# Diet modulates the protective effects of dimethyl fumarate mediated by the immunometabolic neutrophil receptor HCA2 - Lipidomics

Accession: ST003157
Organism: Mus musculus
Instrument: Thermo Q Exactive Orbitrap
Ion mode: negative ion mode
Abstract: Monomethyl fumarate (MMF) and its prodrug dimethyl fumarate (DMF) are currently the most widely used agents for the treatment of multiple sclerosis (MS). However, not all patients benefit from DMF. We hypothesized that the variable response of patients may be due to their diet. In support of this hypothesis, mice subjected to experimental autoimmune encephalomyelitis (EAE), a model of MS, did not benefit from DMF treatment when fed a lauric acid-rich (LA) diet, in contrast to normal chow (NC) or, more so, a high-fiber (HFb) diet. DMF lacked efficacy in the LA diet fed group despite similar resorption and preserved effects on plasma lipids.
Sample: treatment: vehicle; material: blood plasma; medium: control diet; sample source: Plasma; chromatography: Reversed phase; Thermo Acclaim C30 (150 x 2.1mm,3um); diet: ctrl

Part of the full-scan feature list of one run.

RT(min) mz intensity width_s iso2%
4.81 622.411 3.0e5 11 7
4.81 664.383 2.5e5 11 10
4.81 562.389 2.5e5 11 6
4.81 732.371 1.9e5 11 -
4.81 708.490 1.7e5 7 -
4.81 868.346 1.5e5 9 -
4.81 800.359 1.3e5 11 -
4.81 936.334 1.2e5 9 -
4.81 366.227 9.5e4 7 -
4.81 585.488 9.2e4 7 -
4.81 378.154 8.8e4 17 -
4.81 1004.322 8.6e4 14 -
4.81 311.296 8.2e4 11 -
4.81 993.415 6.0e4 7 -
4.81 1061.403 5.2e4 7 -
4.81 662.424 4.7e4 9 -
4.81 690.399 4.5e4 9 -
4.81 988.173 4.3e4 7 -
4.81 553.200 4.1e4 9 -
4.81 789.451 4.1e4 7 -
4.81 893.138 3.8e4 7 -
4.81 857.438 3.7e4 7 -
4.81 839.167 3.6e4 9 -
4.84 701.529 1.3e5 7 -
4.84 729.181 6.1e4 7 47
4.84 1072.309 6.1e4 11 -
4.87 880.619 8.5e4 7 -
4.89 958.572 2.1e5 9 -
4.93 433.333 5.1e4 7 -
4.95 832.536 4.4e4 23 -
4.99 987.621 3.6e5 10 42
4.99 931.189 1.3e5 12 -
4.99 487.379 8.0e4 12 -
4.99 316.045 6.1e4 12 -
4.99 329.031 5.1e4 13 -
5.03 1157.561 6.4e5 6 -
5.03 931.618 6.4e5 6 -
5.03 805.242 6.2e5 11 12
5.03 577.318 5.2e5 11 -
5.03 832.290 4.1e5 11 -
